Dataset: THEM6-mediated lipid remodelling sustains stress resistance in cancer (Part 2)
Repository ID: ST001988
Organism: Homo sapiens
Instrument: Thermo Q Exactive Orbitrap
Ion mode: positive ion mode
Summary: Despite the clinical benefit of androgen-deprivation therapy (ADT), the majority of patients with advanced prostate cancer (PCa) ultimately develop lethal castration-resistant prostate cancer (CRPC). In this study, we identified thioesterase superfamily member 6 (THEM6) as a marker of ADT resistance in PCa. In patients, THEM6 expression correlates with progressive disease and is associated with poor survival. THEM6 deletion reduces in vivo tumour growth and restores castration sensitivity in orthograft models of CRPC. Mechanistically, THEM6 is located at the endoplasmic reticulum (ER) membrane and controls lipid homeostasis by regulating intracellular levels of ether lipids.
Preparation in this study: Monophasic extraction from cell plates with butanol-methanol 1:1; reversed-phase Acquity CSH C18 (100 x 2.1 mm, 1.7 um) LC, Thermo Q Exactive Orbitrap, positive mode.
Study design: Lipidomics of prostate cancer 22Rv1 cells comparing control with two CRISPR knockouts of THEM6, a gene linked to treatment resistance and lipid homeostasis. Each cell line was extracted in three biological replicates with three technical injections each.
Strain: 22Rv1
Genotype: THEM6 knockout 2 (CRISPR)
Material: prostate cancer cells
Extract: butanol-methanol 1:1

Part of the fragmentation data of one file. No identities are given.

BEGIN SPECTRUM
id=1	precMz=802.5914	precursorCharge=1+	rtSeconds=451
MZ,Abund
84.9949,28
174.0459,29
174.9980,37
184.0736,1000
216.1077,29
318.8961,33
441.1218,39
647.0898,31
END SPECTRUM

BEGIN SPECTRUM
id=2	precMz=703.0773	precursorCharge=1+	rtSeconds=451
MZ,Abund
184.0735,1000
END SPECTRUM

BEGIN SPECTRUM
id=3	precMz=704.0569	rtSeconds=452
MZ,Abund
184.0735,1000
185.0770,43
END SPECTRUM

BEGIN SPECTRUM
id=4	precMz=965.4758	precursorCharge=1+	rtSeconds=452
MZ,Abund
67.9417,65
122.0121,69
141.8802,67
261.2540,83
317.1527,71
332.3257,79
423.1953,78
439.2679,83
542.4923,496
567.1152,76
666.4814,1000
725.5551,645
END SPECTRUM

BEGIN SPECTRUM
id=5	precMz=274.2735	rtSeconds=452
MZ,Abund
106.0866,10
115.9852,8
249.0451,8
274.2741,1000
END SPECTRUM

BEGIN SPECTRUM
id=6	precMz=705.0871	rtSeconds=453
MZ,Abund
86.0965,21
184.0735,1000
185.0770,177
186.0778,25
END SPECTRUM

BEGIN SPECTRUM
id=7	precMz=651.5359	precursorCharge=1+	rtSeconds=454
MZ,Abund
55.3823,119
59.0608,181
64.3419,135
91.3740,1000
107.4210,165
144.3137,152
199.7267,165
328.3344,156
651.5316,308
END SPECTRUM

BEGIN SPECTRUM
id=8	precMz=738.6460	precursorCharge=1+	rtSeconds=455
MZ,Abund
184.0736,1000
END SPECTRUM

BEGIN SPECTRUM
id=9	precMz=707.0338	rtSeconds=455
MZ,Abund
86.0965,21
184.0734,1000
185.0769,46
END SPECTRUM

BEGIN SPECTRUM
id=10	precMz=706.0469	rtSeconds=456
MZ,Abund
184.0734,1000
END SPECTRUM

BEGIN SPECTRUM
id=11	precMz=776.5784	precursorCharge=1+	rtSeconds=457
MZ,Abund
87.9000,20
184.0735,1000
303.3347,22
776.5811,52
END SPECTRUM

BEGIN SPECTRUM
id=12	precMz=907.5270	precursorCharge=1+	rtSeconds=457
MZ,Abund
223.9203,73
286.9909,1000
435.9785,73
505.8338,72
538.4544,96
793.4726,100
907.5280,602
END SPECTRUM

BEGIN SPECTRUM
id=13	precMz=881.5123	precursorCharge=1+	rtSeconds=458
MZ,Abund
78.0878,68
79.9212,80
99.0895,84
196.0062,106
286.9902,577
348.3367,88
396.9741,93
532.0528,95
540.9291,114
603.5300,445
604.5364,1000
881.5050,531
END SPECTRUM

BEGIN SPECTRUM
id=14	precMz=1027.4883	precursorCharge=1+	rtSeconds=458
MZ,Abund
95.8910,78
114.8762,81
184.9541,72
197.7896,81
286.9905,423
357.7912,78
369.8682,81
463.4964,78
628.9391,83
852.4928,79
907.5328,1000
955.8224,88
END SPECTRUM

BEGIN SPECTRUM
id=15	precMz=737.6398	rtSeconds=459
MZ,Abund
184.0736,1000
END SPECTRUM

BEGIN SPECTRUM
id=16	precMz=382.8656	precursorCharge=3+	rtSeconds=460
MZ,Abund
91.3674,40
142.9487,88
164.9301,711
187.3240,21
262.9066,185
266.8785,372
284.8889,1000
346.8452,28
391.0034,20
546.7844,23
588.4602,21
692.0952,21
842.3014,23
END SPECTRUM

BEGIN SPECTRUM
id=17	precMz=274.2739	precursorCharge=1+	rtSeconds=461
MZ,Abund
69.0664,7
133.0065,7
257.8958,8
274.2742,1000
END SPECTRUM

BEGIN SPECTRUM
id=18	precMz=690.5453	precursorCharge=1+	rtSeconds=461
MZ,Abund
72.9742,21
83.4229,21
117.7153,20
184.0735,1000
206.4558,21
END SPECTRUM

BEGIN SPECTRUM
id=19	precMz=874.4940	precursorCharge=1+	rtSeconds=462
MZ,Abund
86.0966,168
91.9686,112
98.0272,111
146.9819,534
285.8941,123
571.4674,662
686.1658,141
695.4611,565
754.5356,1000
END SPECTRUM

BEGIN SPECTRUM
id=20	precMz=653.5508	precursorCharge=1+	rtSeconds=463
MZ,Abund
57.0703,126
67.0546,101
71.0858,100
81.0702,181
85.1015,142
95.0857,170
109.1009,159
117.0703,114
119.0859,90
131.0855,143
330.3080,101
653.5536,1000
END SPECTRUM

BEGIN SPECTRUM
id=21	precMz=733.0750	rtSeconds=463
MZ,Abund
86.0965,23
184.0735,1000
185.0769,52
END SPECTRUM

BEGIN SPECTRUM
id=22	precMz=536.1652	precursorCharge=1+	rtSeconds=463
MZ,Abund
86.9110,25
88.1120,33
149.0453,121
150.1706,30
167.0558,129
223.0631,34
239.0958,36
281.0510,177
299.0619,1000
344.9776,63
359.0273,67
374.8631,31
415.0350,224
503.1079,41
END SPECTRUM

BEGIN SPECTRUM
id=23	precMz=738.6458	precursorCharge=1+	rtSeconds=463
MZ,Abund
184.0735,1000
END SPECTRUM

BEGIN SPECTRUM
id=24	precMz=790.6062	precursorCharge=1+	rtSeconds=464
MZ,Abund
184.0735,1000
732.5530,107
END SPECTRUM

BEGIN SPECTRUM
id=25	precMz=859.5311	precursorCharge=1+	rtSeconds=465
MZ,Abund
85.0539,37
168.0415,41
184.0728,356
188.8036,39
243.3068,46
283.0193,1000
577.5170,154
602.5595,46
761.0606,47
828.5559,41
END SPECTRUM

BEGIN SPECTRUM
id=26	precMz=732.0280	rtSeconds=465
MZ,Abund
184.0735,1000
END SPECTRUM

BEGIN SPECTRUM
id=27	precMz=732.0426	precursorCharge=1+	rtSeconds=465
MZ,Abund
184.0735,1000
END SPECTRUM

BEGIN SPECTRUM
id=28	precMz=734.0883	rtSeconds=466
MZ,Abund
86.0965,21
184.0736,1000
185.0770,169
END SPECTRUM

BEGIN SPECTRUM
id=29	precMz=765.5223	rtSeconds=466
MZ,Abund
67.0478,49
70.0400,49
95.0857,94
134.8686,51
138.8768,60
184.0737,211
229.9477,56
280.0661,56
341.7977,52
579.5276,104
580.5267,210
624.5096,1000
END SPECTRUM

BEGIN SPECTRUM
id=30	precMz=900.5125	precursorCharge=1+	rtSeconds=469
MZ,Abund
75.0914,86
79.0197,105
96.9693,102
144.0522,111
146.9818,255
264.2467,120
337.2744,111
357.7928,104
360.0561,104
373.6543,108
597.4827,470
721.4763,433
780.5547,1000
897.5433,115
END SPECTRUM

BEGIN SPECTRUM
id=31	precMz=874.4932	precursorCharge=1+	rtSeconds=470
MZ,Abund
86.0962,114
101.0114,100
146.9820,501
571.4682,521
691.2422,140
695.4656,761
754.5341,1000
END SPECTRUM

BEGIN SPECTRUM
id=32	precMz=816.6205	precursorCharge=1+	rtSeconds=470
MZ,Abund
127.0339,33
128.9313,37
184.0737,1000
308.8974,33
406.1231,37
447.3966,40
699.8806,47
758.5637,157
END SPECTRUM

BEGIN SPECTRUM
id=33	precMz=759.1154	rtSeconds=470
MZ,Abund
86.0965,21
184.0734,1000
185.0769,44
END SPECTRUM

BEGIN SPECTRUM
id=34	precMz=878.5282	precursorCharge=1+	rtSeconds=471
MZ,Abund
90.9129,137
327.1923,140
597.4868,222
721.4727,529
780.5532,1000
869.0610,188
END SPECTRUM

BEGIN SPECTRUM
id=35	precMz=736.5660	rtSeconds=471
MZ,Abund
86.0964,28
184.0734,1000
185.0770,401
186.0779,470
187.0805,81
736.5605,33
END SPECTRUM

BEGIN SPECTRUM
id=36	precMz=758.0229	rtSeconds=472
MZ,Abund
184.0735,1000
END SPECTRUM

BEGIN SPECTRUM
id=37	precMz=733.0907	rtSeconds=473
MZ,Abund
86.0964,23
184.0733,1000
185.0768,46
END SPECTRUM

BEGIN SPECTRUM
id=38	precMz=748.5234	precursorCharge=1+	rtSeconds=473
MZ,Abund
78.9564,42
84.9436,47
184.0737,1000
206.8417,50
330.1985,49
359.2589,398
390.2769,202
488.4117,58
551.3049,52
645.8786,51
END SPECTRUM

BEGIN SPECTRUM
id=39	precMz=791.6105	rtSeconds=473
MZ,Abund
95.0855,21
184.0735,1000
185.0770,103
649.5189,53
650.5240,526
733.5559,95
END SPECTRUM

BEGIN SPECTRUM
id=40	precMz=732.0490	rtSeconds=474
MZ,Abund
86.0965,22
184.0735,1000
END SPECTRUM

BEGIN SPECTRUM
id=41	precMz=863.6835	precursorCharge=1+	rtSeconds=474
MZ,Abund
184.0736,1000
443.5366,33
603.5325,243
732.5531,46
END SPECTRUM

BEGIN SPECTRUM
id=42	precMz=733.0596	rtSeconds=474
MZ,Abund
86.0965,24
184.0734,1000
185.0769,43
END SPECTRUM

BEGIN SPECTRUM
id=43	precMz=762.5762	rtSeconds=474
MZ,Abund
81.0699,41
83.0856,41
95.0857,45
97.1014,40
121.1010,49
135.1167,40
184.0733,106
185.0772,49
186.0779,51
219.2107,41
324.2529,42
341.3047,176
577.5196,1000
578.5242,47
END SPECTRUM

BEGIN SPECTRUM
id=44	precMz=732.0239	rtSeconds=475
MZ,Abund
86.0965,23
184.0735,1000
END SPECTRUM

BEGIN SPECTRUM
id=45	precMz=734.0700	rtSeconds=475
MZ,Abund
86.0965,24
184.0735,1000
185.0770,161
END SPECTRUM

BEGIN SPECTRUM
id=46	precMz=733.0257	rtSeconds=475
MZ,Abund
86.0965,24
184.0735,1000
185.0770,38
END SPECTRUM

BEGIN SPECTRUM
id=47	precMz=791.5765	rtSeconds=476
MZ,Abund
184.0735,1000
185.0773,118
650.5240,137
733.5527,62
END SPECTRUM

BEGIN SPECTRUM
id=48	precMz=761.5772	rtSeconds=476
MZ,Abund
86.0966,32
184.0735,1000
185.0771,340
186.0780,250
187.0813,27
577.5191,87
761.5793,42
END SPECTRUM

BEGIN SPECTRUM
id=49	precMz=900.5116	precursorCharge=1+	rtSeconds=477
MZ,Abund
86.0964,92
146.9817,377
364.9497,97
410.0881,100
418.2926,103
435.7541,90
477.8969,93
575.5092,103
597.4885,611
606.0973,104
690.1389,96
721.4788,700
780.5551,1000
784.9609,89
END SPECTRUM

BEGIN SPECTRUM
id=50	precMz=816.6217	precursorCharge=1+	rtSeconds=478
MZ,Abund
184.0735,1000
758.5685,28
END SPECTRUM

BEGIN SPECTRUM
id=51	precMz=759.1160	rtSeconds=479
MZ,Abund
86.0965,21
184.0735,1000
185.0770,44
END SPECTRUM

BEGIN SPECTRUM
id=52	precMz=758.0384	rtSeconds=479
MZ,Abund
86.0965,20
184.0735,1000
END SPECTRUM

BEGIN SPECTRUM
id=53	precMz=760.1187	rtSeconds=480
MZ,Abund
86.0965,22
184.0735,1000
185.0770,162
186.0778,23
END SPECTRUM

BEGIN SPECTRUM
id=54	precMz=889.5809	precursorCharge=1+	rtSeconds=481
MZ,Abund
73.1045,57
160.9457,55
163.1998,66
184.0733,473
341.3064,81
629.5500,1000
702.4467,83
764.7495,80
END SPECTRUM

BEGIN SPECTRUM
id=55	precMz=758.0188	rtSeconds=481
MZ,Abund
184.0735,1000
END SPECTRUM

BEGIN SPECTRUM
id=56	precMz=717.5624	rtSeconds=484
MZ,Abund
184.0735,1000
575.5040,42
576.5075,485
END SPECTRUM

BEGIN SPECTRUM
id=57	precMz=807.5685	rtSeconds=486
MZ,Abund
59.0494,27
86.0968,38
134.8923,25
146.9818,221
184.0735,1000
428.7685,32
516.8552,27
540.6894,32
547.0179,27
551.5129,27
602.5231,52
624.5091,214
748.5062,77
807.5645,101
END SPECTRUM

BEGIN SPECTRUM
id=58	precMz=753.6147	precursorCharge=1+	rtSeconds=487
MZ,Abund
184.0736,1000
753.6065,24
END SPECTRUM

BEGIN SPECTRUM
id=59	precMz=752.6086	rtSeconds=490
MZ,Abund
184.0734,1000
END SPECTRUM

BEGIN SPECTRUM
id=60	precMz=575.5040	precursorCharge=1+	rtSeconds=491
MZ,Abund
51.0603,106
81.0699,144
97.1014,249
121.1014,140
203.8771,123
258.7773,112
564.4088,146
575.5057,1000
END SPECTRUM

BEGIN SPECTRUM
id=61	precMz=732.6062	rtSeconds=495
MZ,Abund
184.0736,1000
185.0773,25
END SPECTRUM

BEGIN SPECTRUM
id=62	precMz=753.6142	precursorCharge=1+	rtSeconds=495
MZ,Abund
184.0736,1000
753.6137,29
END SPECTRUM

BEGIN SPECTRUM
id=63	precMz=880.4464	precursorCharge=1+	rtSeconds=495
MZ,Abund
87.9097,124
454.9888,136
507.3912,128
560.2095,125
589.0947,141
591.7204,148
628.8328,126
711.5676,155
748.2591,168
760.4865,1000
871.3273,128
END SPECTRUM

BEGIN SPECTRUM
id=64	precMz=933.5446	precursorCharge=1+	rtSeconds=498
MZ,Abund
100.9640,26
286.9906,1000
582.8984,33
656.5703,104
762.6309,30
775.9684,39
933.5439,583
END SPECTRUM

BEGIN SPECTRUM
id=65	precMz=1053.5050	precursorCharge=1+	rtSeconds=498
MZ,Abund
104.1329,54
163.1566,55
232.1460,56
286.9904,744
399.6878,55
469.0810,57
605.1910,57
605.2867,60
649.1558,62
742.8509,60
813.6205,74
905.3760,55
933.5413,1000
1053.5179,73
END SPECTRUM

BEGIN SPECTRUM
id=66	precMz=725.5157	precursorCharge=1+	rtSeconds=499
MZ,Abund
105.9727,41
497.3136,104
569.9006,52
725.5177,1000
END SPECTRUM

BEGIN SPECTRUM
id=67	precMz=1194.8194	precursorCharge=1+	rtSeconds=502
MZ,Abund
159.8749,96
563.2275,1000
619.2897,558
675.3475,474
729.2900,563
731.4117,519
747.6973,108
754.5227,98
785.3547,105
787.4673,317
820.9794,105
841.4111,109
899.6014,116
1176.5657,100
END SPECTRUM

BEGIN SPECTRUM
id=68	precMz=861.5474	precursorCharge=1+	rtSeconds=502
MZ,Abund
184.0733,651
185.0764,65
283.0191,1000
454.3800,37
539.0638,40
565.2532,38
579.5308,120
612.1874,38
END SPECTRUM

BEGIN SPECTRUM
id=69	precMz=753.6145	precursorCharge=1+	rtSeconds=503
MZ,Abund
184.0736,1000
753.6102,30
END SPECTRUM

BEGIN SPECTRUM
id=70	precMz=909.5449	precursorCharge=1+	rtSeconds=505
MZ,Abund
96.0250,48
286.9906,1000
454.6800,53
600.1649,50
909.5441,554
END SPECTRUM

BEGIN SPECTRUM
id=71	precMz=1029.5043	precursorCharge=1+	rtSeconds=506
MZ,Abund
239.9023,45
286.9900,641
909.5436,1000
914.9762,57
1029.4989,209
END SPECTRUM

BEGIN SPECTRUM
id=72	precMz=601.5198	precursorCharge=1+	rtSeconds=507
MZ,Abund
67.0545,163
81.0699,335
89.0598,236
117.1243,139
133.0864,361
177.1108,177
182.0841,178
339.2891,258
461.7885,159
601.5162,1000
END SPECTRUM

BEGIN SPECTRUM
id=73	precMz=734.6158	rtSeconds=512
MZ,Abund
86.0964,27
184.0734,1000
185.0770,102
186.0779,68
END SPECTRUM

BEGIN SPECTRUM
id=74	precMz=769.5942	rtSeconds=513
MZ,Abund
69.0702,22
81.0701,39
93.0697,23
95.0856,68
184.0735,777
185.0772,80
265.2545,27
627.5313,106
628.5391,1000
629.5424,41
END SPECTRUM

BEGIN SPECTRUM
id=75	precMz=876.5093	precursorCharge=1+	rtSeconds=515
MZ,Abund
86.0967,114
89.8667,72
146.9818,539
154.0860,63
238.8520,67
259.1724,65
279.7649,66
348.0430,74
551.5019,152
573.4835,443
697.4813,608
756.5523,1000
763.0604,87
END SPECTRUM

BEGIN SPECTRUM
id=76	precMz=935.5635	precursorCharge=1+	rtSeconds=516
MZ,Abund
82.0722,89
121.9544,77
159.1330,82
173.9077,79
286.9893,1000
361.8315,91
505.2175,105
935.5618,714
END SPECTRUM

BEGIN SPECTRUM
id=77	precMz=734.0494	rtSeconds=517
MZ,Abund
184.0733,1000
END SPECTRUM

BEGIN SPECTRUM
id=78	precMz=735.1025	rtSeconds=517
MZ,Abund
184.0735,1000
185.0770,46
END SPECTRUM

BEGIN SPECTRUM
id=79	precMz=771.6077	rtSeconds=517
MZ,Abund
184.0735,1000
185.0772,83
END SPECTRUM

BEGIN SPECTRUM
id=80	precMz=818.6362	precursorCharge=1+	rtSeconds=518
MZ,Abund
184.0735,1000
760.5854,128
END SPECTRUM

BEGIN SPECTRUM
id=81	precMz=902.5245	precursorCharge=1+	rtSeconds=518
MZ,Abund
86.0967,75
146.9819,417
207.2578,91
307.6852,65
357.3746,73
360.6510,73
577.5193,103
599.4993,418
674.5981,93
720.5355,80
723.4976,449
782.5645,1000
END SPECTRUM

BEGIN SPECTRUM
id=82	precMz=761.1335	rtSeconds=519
MZ,Abund
86.0965,21
184.0735,1000
185.0770,46
END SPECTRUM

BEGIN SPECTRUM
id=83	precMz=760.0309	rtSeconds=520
MZ,Abund
86.0965,20
184.0735,1000
END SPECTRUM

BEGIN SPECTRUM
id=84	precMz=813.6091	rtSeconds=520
MZ,Abund
86.0966,21
110.0214,31
120.9665,122
184.0735,697
185.0771,216
186.0773,179
207.9984,1000
209.0015,92
606.5552,162
628.5312,73
END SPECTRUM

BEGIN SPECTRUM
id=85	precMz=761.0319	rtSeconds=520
MZ,Abund
86.0965,21
184.0734,1000
185.0768,31
END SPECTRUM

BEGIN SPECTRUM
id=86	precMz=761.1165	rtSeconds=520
MZ,Abund
86.0965,21
184.0734,1000
185.0768,44
END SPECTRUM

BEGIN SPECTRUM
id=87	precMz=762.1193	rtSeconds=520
MZ,Abund
86.0965,21
184.0735,1000
185.0770,166
186.0778,25
END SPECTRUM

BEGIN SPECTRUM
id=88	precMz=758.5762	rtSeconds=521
MZ,Abund
86.0967,23
184.0735,1000
185.0771,105
END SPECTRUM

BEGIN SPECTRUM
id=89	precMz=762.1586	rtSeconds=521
MZ,Abund
86.0964,23
184.0734,1000
185.0768,159
186.0777,22
END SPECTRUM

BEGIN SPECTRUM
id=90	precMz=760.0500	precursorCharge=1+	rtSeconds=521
MZ,Abund
86.0965,25
184.0735,1000
END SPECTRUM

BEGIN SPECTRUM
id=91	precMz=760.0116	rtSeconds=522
MZ,Abund
86.0964,21
184.0734,1000
END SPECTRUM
